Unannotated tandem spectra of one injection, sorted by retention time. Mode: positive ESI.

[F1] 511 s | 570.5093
183.138(100)
279.231(59)
251.236(28)
153.127(16)
141.127(15)
261.221(14)
169.158(11)
109.101(11)
169.122(9)
135.117(9)
121.101(8)
123.117(8)
233.225(8)
243.211(7)
107.086(5)
137.132(4)
139.112(4)

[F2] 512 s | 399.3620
109.065(100)
399.361(95)
381.351(42)
177.127(31)
109.102(23)
163.148(23)
121.101(20)
123.081(17)
159.117(16)
149.133(15)
303.303(14)
123.117(14)
241.195(14)
135.117(13)
163.111(7)
111.117(7)
191.180(6)
105.070(6)
107.086(6)
255.210(6)
177.164(6)
213.165(6)

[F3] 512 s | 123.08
123.079(100)
123.092(81)
123.067(17)
123.116(9)

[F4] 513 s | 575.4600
575.464(100)
319.224(81)
255.231(11)
291.193(10)

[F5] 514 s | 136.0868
136.087(100)
109.076(25)
119.061(7)
107.061(4)
109.011(2)

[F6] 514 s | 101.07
101.071(100)
101.035(54)
101.108(48)
101.079(17)

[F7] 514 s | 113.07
113.107(100)
113.071(78)
113.090(73)
113.084(17)
113.060(16)

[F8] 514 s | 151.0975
151.098(100)
111.079(57)
110.071(45)
124.087(14)
134.071(10)
109.076(8)
107.086(7)
109.065(3)
105.070(3)
133.101(2)
109.102(2)

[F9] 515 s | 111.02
111.092(100)
110.071(4)
111.068(2)
111.056(1)
111.044(1)

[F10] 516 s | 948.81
229.001(100)
769.673(82)
601.485(65)
214.985(28)
213.006(28)
247.012(26)
325.077(25)
254.963(22)
281.105(20)
267.089(19)
254.999(19)
197.012(17)
232.997(16)
283.084(15)
240.983(15)
435.277(14)
268.978(13)
297.100(12)
339.093(11)
256.979(10)
270.994(10)
493.263(9)

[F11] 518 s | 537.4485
537.448(100)
282.279(55)
281.295(12)
299.305(8)
300.063(3)

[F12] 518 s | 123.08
123.079(100)
123.092(70)
123.066(19)
123.117(7)

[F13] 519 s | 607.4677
607.469(100)
195.099(91)
324.289(22)
310.310(20)
323.304(10)
341.315(4)

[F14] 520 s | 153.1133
112.087(100)
153.113(76)
136.087(32)
111.092(24)
110.071(21)
111.080(10)
109.076(4)
117.960(4)

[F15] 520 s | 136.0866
136.087(100)
109.076(30)
107.060(2)
119.060(2)
108.056(2)
121.064(1)

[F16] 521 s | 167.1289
125.082(100)
167.129(67)
150.102(57)
109.076(33)
126.103(18)
124.087(17)
112.087(12)
149.023(12)
138.102(9)
110.084(8)
111.092(8)
107.086(5)

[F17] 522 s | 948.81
229.001(100)
769.672(69)
601.485(60)
213.006(31)
214.985(29)
254.962(23)
281.105(22)
247.011(20)
325.076(18)
254.999(18)
197.012(15)
267.089(15)
283.084(15)
435.276(14)
240.983(13)
232.996(13)
268.978(12)
297.099(11)
493.263(10)
256.978(9)
339.092(9)
198.990(8)

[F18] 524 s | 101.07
101.071(100)
101.035(72)
101.108(46)
101.079(19)

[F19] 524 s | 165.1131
165.113(100)
124.087(49)
148.087(31)
122.071(17)
125.095(12)
123.091(11)
107.061(10)
111.092(9)
138.102(8)
123.067(7)
110.071(5)
109.076(4)
111.080(4)
137.095(4)
112.087(2)
121.076(2)

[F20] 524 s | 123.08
123.079(100)
108.055(2)

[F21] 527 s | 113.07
113.107(100)
113.090(76)
113.071(60)
113.084(13)
113.060(12)

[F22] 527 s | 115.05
115.095(100)
115.050(84)
115.087(34)
115.076(28)
115.123(28)

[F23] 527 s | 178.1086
178.108(100)
137.082(87)
136.087(62)
110.071(33)
161.081(12)
111.079(6)
120.056(5)
151.098(4)
109.077(4)

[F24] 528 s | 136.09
136.087(100)
109.076(28)
119.060(8)
109.011(2)

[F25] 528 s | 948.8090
229.001(100)
769.672(68)
601.485(66)
214.986(29)
213.006(29)
247.012(22)
254.962(20)
325.077(20)
281.105(19)
254.998(17)
240.983(17)
197.011(16)
267.090(15)
435.277(12)
283.084(11)
297.100(11)
232.995(10)
198.991(10)
493.264(10)
339.091(10)
256.978(9)
268.977(9)

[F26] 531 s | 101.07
101.071(100)
101.035(68)
101.108(52)
101.079(16)

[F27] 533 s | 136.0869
136.087(100)
109.076(27)
119.061(8)
107.061(2)
109.011(2)

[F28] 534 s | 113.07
113.107(100)
113.090(80)
113.071(68)
113.084(13)
113.060(11)

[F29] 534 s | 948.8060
229.001(100)
601.485(70)
769.672(68)
214.986(29)
213.006(28)
247.011(24)
281.105(21)
325.077(21)
254.962(19)
254.999(19)
197.012(16)
232.996(14)
267.090(13)
240.983(13)
435.278(12)
339.093(12)
268.979(12)
270.994(10)
198.990(10)
283.085(10)
256.978(9)
493.263(8)

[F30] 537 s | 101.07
101.071(100)
101.035(65)
101.108(39)
101.079(17)
101.061(14)

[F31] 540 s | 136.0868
136.087(100)
109.076(32)
119.060(8)
107.061(2)
109.011(2)
121.064(1)

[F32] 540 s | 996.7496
229.001(100)
601.485(73)
433.298(70)
325.076(49)
147.119(44)
281.104(42)
409.172(39)
254.963(38)
339.091(32)
209.048(32)
254.999(30)
293.141(30)
213.007(23)
247.011(19)
214.986(12)
327.093(12)
297.099(11)
268.978(11)
267.088(11)
240.983(10)
197.011(10)
256.978(10)

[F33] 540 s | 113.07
113.107(100)
113.071(76)
113.090(74)
113.060(17)
113.084(14)

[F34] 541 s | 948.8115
229.001(100)
769.671(69)
601.486(66)
214.985(31)
213.006(30)
247.012(23)
254.962(22)
254.998(19)
281.105(19)
325.076(18)
197.011(17)
267.090(16)
268.977(14)
435.278(14)
339.093(14)
283.084(13)
240.983(12)
297.100(11)
232.996(10)
493.265(10)
256.978(9)
299.080(9)

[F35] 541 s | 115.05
115.095(100)
115.050(40)
115.087(27)
115.123(12)

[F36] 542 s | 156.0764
110.071(100)
139.074(20)
114.066(15)
156.078(9)

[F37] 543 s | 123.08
123.079(100)
123.092(53)
123.067(14)
123.117(3)

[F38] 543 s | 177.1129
137.082(100)
138.102(7)
162.102(5)

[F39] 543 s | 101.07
101.071(100)
101.035(62)
101.108(38)
101.079(21)

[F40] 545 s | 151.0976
151.098(100)
111.079(73)
110.071(51)
124.087(14)
134.071(11)
109.076(8)
107.086(4)

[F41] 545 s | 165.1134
165.113(100)
124.087(49)
148.087(32)
122.071(16)
123.092(13)
123.067(11)
125.095(10)
111.092(10)
107.061(10)
138.102(8)
137.096(5)
109.076(5)
110.071(5)
121.076(5)
111.079(5)
119.086(2)
124.051(2)

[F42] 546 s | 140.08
116.972(100)
140.082(81)
122.071(47)
123.092(12)
123.055(5)

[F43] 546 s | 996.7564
229.001(100)
601.485(67)
325.076(66)
433.298(64)
409.170(45)
147.120(44)
281.104(39)
293.141(35)
267.090(35)
209.048(31)
339.092(31)
213.006(29)
254.962(25)
247.011(23)
283.084(23)
299.079(23)
268.977(23)
297.099(20)
214.985(17)
254.999(17)
493.261(16)
379.251(15)

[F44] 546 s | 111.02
111.092(100)
110.071(3)
111.068(2)
111.055(1)

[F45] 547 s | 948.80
229.001(100)
769.672(68)
601.485(64)
213.006(31)
214.985(30)
254.962(25)
247.011(23)
325.077(23)
281.105(22)
254.998(20)
197.012(17)
267.089(16)
240.983(15)
232.995(13)
435.276(13)
283.084(12)
268.978(12)
297.100(12)
299.080(11)
339.092(10)
493.264(8)
198.991(8)

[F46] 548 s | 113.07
113.107(100)
113.090(79)
113.071(53)
113.060(12)
113.084(11)
113.035(2)

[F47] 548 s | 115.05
115.095(100)
115.050(44)
115.087(20)
115.076(16)
115.123(11)

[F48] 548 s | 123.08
123.079(100)
123.092(81)
123.067(13)
123.117(4)
123.044(2)

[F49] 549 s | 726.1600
726.163(100)
546.573(1)
446.247(1)
306.749(1)

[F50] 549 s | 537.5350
282.279(100)
281.295(22)
299.305(12)

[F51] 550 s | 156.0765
110.071(100)
139.074(21)
114.066(17)
156.080(12)

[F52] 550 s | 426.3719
426.373(100)
367.336(90)
384.362(74)
159.117(42)
147.116(9)
161.132(8)
173.132(8)
109.102(8)
121.101(7)
218.152(6)
145.102(6)
385.344(6)
241.196(6)
133.855(5)
370.656(5)
107.086(5)
255.211(5)
238.163(4)
150.047(4)

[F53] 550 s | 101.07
101.071(100)
101.035(67)
101.108(38)
101.079(18)

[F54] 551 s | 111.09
111.092(100)
110.072(3)
111.068(2)
111.055(1)

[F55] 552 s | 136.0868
136.087(100)
109.076(35)
119.061(8)
107.061(3)
109.011(2)
108.055(1)

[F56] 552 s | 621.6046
282.278(100)
281.294(35)
299.305(31)
211.094(9)

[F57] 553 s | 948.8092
229.001(100)
769.672(73)
601.485(69)
214.985(33)
213.006(25)
247.011(24)
325.076(23)
254.963(23)
281.104(22)
254.998(22)
197.011(18)
267.090(16)
232.995(14)
268.978(14)
240.983(14)
339.093(13)
435.278(13)
297.101(11)
283.083(11)
299.078(11)
256.979(9)
270.993(9)

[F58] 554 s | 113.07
113.107(100)
113.090(69)
113.071(51)
113.060(14)
113.084(11)

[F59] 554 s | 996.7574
229.001(100)
601.484(83)
325.077(68)
433.298(61)
293.142(50)
147.120(49)
281.105(46)
209.048(45)
339.093(42)
254.962(33)
409.170(32)
254.998(32)
267.090(28)
379.250(23)
268.977(22)
213.007(20)
247.011(20)
283.085(19)
299.080(19)
214.986(18)
240.983(18)
411.187(18)

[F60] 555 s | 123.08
123.080(100)
115.980(4)

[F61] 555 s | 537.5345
282.279(100)
281.294(22)
299.305(13)

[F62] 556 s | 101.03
101.071(100)
101.035(64)
101.108(33)
101.079(20)

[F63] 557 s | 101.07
101.071(100)
101.035(68)
101.108(33)
101.079(20)

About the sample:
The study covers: Homo sapiens, Felis catus
MS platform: qExactive
Study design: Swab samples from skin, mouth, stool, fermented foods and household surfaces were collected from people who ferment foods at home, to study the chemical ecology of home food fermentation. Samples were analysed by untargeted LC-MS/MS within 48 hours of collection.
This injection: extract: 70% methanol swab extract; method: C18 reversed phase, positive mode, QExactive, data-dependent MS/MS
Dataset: Fermentation Festival Samples GNPS
